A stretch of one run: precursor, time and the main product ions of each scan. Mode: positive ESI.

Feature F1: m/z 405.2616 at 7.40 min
214.146(100)
373.098(86)
321.186(81)
382.465(74)
267.076(67)
327.190(67)
353.139(65)
385.303(65)
337.217(63)
318.964(60)

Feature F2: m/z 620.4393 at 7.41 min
620.443(100)
233.193(26)
277.212(18)
603.414(18)
617.386(18)
89.057(17)
604.422(14)
177.111(12)
165.087(10)
175.093(8)

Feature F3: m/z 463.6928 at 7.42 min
463.692(100)
130.047(49)
455.181(29)
459.220(27)
383.159(25)
426.165(25)
177.033(20)
461.239(18)
447.684(17)
431.750(16)

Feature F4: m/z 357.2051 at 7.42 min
357.207(100)
227.132(23)
174.072(11)
315.222(11)
191.104(9)
153.110(9)
173.007(8)
278.969(8)
327.202(8)
326.092(7)

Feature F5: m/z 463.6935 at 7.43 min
463.695(100)
130.047(53)
459.221(21)
455.180(19)
177.032(16)
426.675(15)
426.181(14)
131.044(13)
447.681(13)
335.259(12)

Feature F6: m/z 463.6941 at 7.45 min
463.694(100)
426.176(84)
84.042(67)
76.036(64)
243.046(51)
130.047(51)
459.222(39)
383.660(37)
443.235(28)
229.198(27)

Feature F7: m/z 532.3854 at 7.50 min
532.389(100)
515.358(67)
133.081(28)
233.190(22)
516.359(19)
403.236(19)
121.061(17)
177.107(16)
277.220(14)
89.056(11)

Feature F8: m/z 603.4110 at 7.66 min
133.084(100)
603.416(76)
491.286(40)
600.464(31)
117.090(29)
89.054(29)
601.472(27)
177.110(25)
121.064(22)
233.181(22)

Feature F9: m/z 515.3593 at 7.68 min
403.236(100)
233.190(100)
277.216(87)
404.237(53)
177.109(53)
209.117(50)
89.057(46)
165.089(42)
133.083(38)
321.241(30)

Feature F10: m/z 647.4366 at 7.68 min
647.441(100)
133.082(64)
277.216(43)
89.055(43)
177.111(41)
175.099(36)
321.247(32)
221.139(27)
121.064(22)
131.069(20)

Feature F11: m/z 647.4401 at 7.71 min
647.442(100)
277.217(67)
321.249(48)
233.192(45)
177.117(41)
133.082(38)
535.310(29)
131.066(21)
147.082(21)
165.091(20)

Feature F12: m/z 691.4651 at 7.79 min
691.470(100)
277.217(90)
133.083(80)
177.107(60)
121.067(59)
221.139(57)
233.190(53)
89.052(37)
283.178(30)
87.042(29)

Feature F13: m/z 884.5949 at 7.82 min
884.597(100)
233.190(23)
868.563(15)
235.195(14)
133.086(11)
285.137(10)
177.112(9)
368.872(9)
175.096(9)
159.101(8)

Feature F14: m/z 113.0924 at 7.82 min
113.093(100)
95.079(19)
93.017(6)

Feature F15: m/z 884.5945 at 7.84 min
884.595(100)
867.557(18)
89.057(17)
87.041(16)
277.216(14)
83.082(13)
177.121(11)
131.068(10)
229.146(9)
623.430(9)

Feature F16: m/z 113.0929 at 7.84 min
113.094(100)
95.082(36)
84.011(17)
96.084(5)
110.011(5)

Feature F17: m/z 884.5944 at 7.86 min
884.589(100)
133.084(44)
87.041(23)
233.181(21)
277.217(19)
868.582(18)
177.106(16)
147.078(16)
275.238(16)
291.043(16)

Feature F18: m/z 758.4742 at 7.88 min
758.475(100)
754.529(12)
755.518(11)
271.150(8)
287.141(7)
347.178(5)
479.251(5)
419.203(5)
686.569(4)
391.200(4)

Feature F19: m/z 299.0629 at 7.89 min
299.060(100)
267.003(25)
134.046(8)
283.033(8)
225.037(7)
281.055(7)
179.023(7)
206.019(7)
254.094(7)
254.997(7)

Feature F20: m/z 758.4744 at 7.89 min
758.471(100)
243.125(7)
754.517(5)
479.245(5)
199.104(5)
755.532(5)
435.235(4)
507.273(4)
398.853(3)
133.084(3)

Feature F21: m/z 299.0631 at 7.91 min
299.062(100)
283.031(26)
266.995(12)
279.237(11)
87.041(10)
281.050(10)
147.122(10)
194.084(10)
292.974(10)
163.024(9)

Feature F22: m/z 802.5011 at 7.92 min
802.502(100)
798.542(10)
729.388(5)
271.159(5)
287.151(5)
303.141(4)
779.977(4)
799.227(4)
799.559(4)
202.083(4)

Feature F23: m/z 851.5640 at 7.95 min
851.566(100)
808.006(11)
847.556(9)
847.608(7)
848.637(7)
847.517(6)
625.439(5)
80.945(4)
657.237(4)
675.645(4)

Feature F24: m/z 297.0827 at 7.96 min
283.032(100)
225.047(23)
265.231(21)
285.014(20)
227.020(19)
266.999(18)
268.012(18)
265.019(16)
248.992(15)
209.018(15)

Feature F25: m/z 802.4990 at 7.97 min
802.501(100)
798.547(11)
246.115(6)
567.349(5)
391.196(5)
729.403(5)
799.555(5)
542.397(5)
185.072(5)
639.440(5)

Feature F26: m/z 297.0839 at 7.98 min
283.031(100)
225.047(40)
267.006(38)
281.052(23)
227.039(15)
265.025(15)
282.049(13)
223.027(12)
281.145(10)
228.995(9)

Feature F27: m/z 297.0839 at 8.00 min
283.029(100)
267.001(46)
265.021(33)
281.047(31)
225.045(29)
227.021(21)
248.986(20)
277.099(19)
284.035(19)
123.039(15)

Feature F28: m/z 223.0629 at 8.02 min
223.059(100)
209.011(36)
177.967(28)
184.948(28)
117.953(20)
163.982(15)

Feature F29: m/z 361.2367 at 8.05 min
361.238(100)
247.081(6)
77.003(5)
129.089(5)
243.148(5)
344.085(5)
208.901(4)
270.909(4)
359.218(4)
123.108(4)

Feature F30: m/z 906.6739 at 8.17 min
906.674(100)
175.134(96)
117.088(59)
291.216(27)
158.123(25)
227.133(25)
668.390(25)
769.087(25)
902.502(25)
379.991(23)

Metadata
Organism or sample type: Citrus sinensis
Acquired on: maXis 4G
Sample: extract: ethanol (100%); material: leaf
Data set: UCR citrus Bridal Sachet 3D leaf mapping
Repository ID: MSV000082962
